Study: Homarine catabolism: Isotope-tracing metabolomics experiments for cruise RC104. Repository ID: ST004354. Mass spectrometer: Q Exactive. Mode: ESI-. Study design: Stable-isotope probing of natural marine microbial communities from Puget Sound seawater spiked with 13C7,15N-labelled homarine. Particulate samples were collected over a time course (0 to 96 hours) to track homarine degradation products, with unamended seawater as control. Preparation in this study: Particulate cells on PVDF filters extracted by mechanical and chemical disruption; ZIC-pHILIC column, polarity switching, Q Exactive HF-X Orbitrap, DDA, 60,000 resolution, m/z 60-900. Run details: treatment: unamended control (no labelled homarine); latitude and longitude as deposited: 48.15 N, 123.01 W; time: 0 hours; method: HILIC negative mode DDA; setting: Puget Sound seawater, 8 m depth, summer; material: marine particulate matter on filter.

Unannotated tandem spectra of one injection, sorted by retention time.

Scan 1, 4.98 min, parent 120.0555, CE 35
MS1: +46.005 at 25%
strong (>30%): 120.056
medium (5-30%): 61.987
weak (<5%): 58.999 63.913 64.020 65.013 79.029 93.044 96.006

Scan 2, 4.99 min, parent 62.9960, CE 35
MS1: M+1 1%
strong (>30%): 62.996

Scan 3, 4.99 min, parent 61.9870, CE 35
strong (>30%): 61.987 61.995
weak (<5%): 60.992

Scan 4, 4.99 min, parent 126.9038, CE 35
strong (>30%): 126.904

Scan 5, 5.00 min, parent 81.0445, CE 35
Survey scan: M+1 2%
strong (>30%): 81.045
medium (5-30%): 64.018 65.013

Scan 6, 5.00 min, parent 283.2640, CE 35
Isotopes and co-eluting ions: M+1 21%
strong (>30%): 283.264

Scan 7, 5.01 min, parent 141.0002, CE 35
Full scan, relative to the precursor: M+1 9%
strong (>30%): 63.961 74.993
medium (5-30%): 141.000
weak (<5%): 61.913 72.949 121.949 134.049

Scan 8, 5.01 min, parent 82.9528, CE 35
strong (>30%): 82.953
weak (<5%): 66.958

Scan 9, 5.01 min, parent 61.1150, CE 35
strong (>30%): 60.992

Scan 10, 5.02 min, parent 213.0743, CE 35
strong (>30%): 213.078
medium (5-30%): 63.961 64.969 147.100 149.116
weak (<5%): 65.968 66.965 92.049 93.053 136.043 137.046 141.001 142.004 146.097 148.112 156.012 157.015

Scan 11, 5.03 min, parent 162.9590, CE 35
strong (>30%): 56.995 122.966
medium (5-30%): 121.051 136.051 140.977 162.959
weak (<5%): 61.987 82.040

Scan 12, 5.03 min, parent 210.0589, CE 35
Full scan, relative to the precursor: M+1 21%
strong (>30%): 141.001 156.012 210.059
medium (5-30%): 63.961 64.969 92.049
weak (<5%): 63.959 137.931 146.096 156.056 183.067

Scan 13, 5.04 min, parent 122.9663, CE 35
strong (>30%): 56.995 81.045
medium (5-30%): 58.029 59.984 64.018 65.013 79.029 82.029 96.044 103.105

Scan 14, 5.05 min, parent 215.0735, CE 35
strong (>30%): 215.074
medium (5-30%): 65.957 66.965 144.000 147.100 149.116
weak (<5%): 92.049 93.053 126.904 138.039 139.042 142.997 144.008 158.007 159.011 171.019 171.102 172.003

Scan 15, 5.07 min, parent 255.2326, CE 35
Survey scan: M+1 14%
strong (>30%): 255.233

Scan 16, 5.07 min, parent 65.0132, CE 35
strong (>30%): 65.013
weak (<5%): 64.005 64.030 64.969

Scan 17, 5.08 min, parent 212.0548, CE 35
strong (>30%): 63.961 64.969 141.001 146.097 148.112
medium (5-30%): 92.049 136.043 156.012
weak (<5%): 93.033 134.027

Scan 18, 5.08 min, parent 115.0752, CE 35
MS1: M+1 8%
strong (>30%): 71.049 115.075
medium (5-30%): 59.013 68.035 71.013 73.039 97.930

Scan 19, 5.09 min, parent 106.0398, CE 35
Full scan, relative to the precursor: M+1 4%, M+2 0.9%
strong (>30%): 106.040
medium (5-30%): 64.018 65.013
weak (<5%): 59.995 79.029

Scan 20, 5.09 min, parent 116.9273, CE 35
strong (>30%): 116.927
medium (5-30%): 99.925
weak (<5%): 57.033 73.028 90.008

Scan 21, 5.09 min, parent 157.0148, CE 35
strong (>30%): 90.970 93.053 157.015
medium (5-30%): 65.013 74.993 78.972 79.980 92.049 130.040
weak (<5%): 89.013 115.029 134.972

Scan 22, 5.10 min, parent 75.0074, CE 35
strong (>30%): 59.966 75.008
medium (5-30%): 69.713 70.911
weak (<5%): 53.302 72.754

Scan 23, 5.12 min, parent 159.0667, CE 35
strong (>30%): 65.013 78.918 132.056 159.067
medium (5-30%): 59.013 61.987 74.993 76.990 90.009 91.029 93.053 106.040 113.096 118.040 118.941 119.048 136.952 144.043

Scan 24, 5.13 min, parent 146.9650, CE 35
strong (>30%): 61.987

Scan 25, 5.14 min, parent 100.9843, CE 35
strong (>30%): 56.995 58.029 74.992
medium (5-30%): 60.992 63.004 67.958 70.037 73.099 79.955 84.950

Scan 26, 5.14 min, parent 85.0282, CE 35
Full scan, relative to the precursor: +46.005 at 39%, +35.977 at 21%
strong (>30%): 68.955 85.028
medium (5-30%): 71.890

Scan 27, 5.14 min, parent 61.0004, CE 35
strong (>30%): 60.992

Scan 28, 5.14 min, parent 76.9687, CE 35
strong (>30%): 76.969
weak (<5%): 59.966 59.984

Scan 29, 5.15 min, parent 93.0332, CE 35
strong (>30%): 93.033
medium (5-30%): 73.010 74.990
weak (<5%): 59.966 65.013 65.038 65.997 66.017 70.960 75.961 76.969

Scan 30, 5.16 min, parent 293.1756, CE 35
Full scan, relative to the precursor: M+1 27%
strong (>30%): 61.987 220.146 221.154 236.105
medium (5-30%): 71.013 146.965 192.115 293.178
weak (<5%): 96.959

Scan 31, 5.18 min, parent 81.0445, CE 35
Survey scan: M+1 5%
strong (>30%): 81.045
medium (5-30%): 65.013
weak (<5%): 64.018

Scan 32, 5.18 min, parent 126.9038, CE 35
strong (>30%): 126.904

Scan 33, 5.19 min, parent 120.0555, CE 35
strong (>30%): 120.056
medium (5-30%): 61.987 65.013
weak (<5%): 51.952 79.029 103.919 105.032

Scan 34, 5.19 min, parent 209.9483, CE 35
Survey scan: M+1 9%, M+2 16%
strong (>30%): 61.987 209.949
medium (5-30%): 141.001 156.012

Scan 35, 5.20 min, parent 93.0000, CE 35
strong (>30%): 93.000
medium (5-30%): 74.990
weak (<5%): 59.966 65.013 65.038 65.997 73.010 75.961 76.969 83.058

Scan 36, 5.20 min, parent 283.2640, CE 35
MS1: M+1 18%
strong (>30%): 283.264

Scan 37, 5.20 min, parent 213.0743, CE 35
strong (>30%): 213.078
medium (5-30%): 63.961 64.969 147.100 149.116
weak (<5%): 65.968 66.965 92.049 93.053 136.043 137.046 141.001 142.004 146.096 148.112 156.012 157.015

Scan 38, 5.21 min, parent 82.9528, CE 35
strong (>30%): 82.953
medium (5-30%): 66.958

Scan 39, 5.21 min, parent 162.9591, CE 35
strong (>30%): 56.995 61.987 121.051 122.966 140.977
medium (5-30%): 81.044 82.040 95.060 118.991 120.055 135.044 136.051 162.959
weak (<5%): 66.009 83.024 89.042 116.920 145.009

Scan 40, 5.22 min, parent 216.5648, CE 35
strong (>30%): 62.046 66.965 67.961 72.952 144.008 145.011

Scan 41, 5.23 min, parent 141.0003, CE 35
strong (>30%): 63.961 74.993
medium (5-30%): 61.987 141.001

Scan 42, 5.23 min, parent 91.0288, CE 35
strong (>30%): 91.029
medium (5-30%): 50.002 74.990
weak (<5%): 59.966 63.929 64.018 75.961

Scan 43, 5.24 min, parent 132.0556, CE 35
strong (>30%): 67.029 91.029 132.056
medium (5-30%): 64.018 65.013 77.013 81.045 93.000 105.045
weak (<5%): 63.914 73.893 75.915

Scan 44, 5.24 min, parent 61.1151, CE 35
strong (>30%): 60.992

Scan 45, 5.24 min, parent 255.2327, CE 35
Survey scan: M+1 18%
strong (>30%): 255.233
weak (<5%): 218.222

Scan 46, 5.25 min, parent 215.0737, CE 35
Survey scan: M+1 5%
strong (>30%): 215.074
medium (5-30%): 65.957 66.965 147.100 149.116
weak (<5%): 81.952 92.049 93.053 126.904 138.039 139.042 142.996 144.000 144.008 153.091 158.007 159.011 171.019

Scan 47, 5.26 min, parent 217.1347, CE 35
strong (>30%): 78.105 126.904 160.178 187.108

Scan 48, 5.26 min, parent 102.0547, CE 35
strong (>30%): 61.987 73.028 102.055
medium (5-30%): 60.905

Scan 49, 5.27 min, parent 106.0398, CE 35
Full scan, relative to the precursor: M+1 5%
strong (>30%): 106.040
medium (5-30%): 64.018 65.013
weak (<5%): 59.995 70.077 82.918 101.086

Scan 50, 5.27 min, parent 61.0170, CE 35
strong (>30%): 60.992

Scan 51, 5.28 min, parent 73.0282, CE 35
strong (>30%): 73.028
weak (<5%): 66.883 68.769

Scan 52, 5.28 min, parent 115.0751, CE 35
strong (>30%): 115.075
medium (5-30%): 59.013 71.013 71.049 73.040 75.935 97.930
weak (<5%): 75.933 77.982

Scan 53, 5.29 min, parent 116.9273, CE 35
strong (>30%): 116.927
medium (5-30%): 99.925
weak (<5%): 60.992 61.965 71.049 73.028 76.087 90.009 97.037

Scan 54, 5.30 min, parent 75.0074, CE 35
strong (>30%): 59.966 75.008
medium (5-30%): 72.928
weak (<5%): 51.541 62.875

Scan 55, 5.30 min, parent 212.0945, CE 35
strong (>30%): 63.961 64.969 141.001 146.097 148.112
medium (5-30%): 92.049 136.043 156.012
weak (<5%): 93.033 134.027

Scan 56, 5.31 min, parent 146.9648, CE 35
strong (>30%): 61.987

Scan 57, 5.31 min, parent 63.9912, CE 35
strong (>30%): 63.991
weak (<5%): 63.961

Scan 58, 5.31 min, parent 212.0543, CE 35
strong (>30%): 63.961 64.969 141.001 146.097 148.112
medium (5-30%): 92.049 136.043 156.012
weak (<5%): 134.027

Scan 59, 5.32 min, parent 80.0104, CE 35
strong (>30%): 53.028 61.969 66.986

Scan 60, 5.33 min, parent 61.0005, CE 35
strong (>30%): 60.992
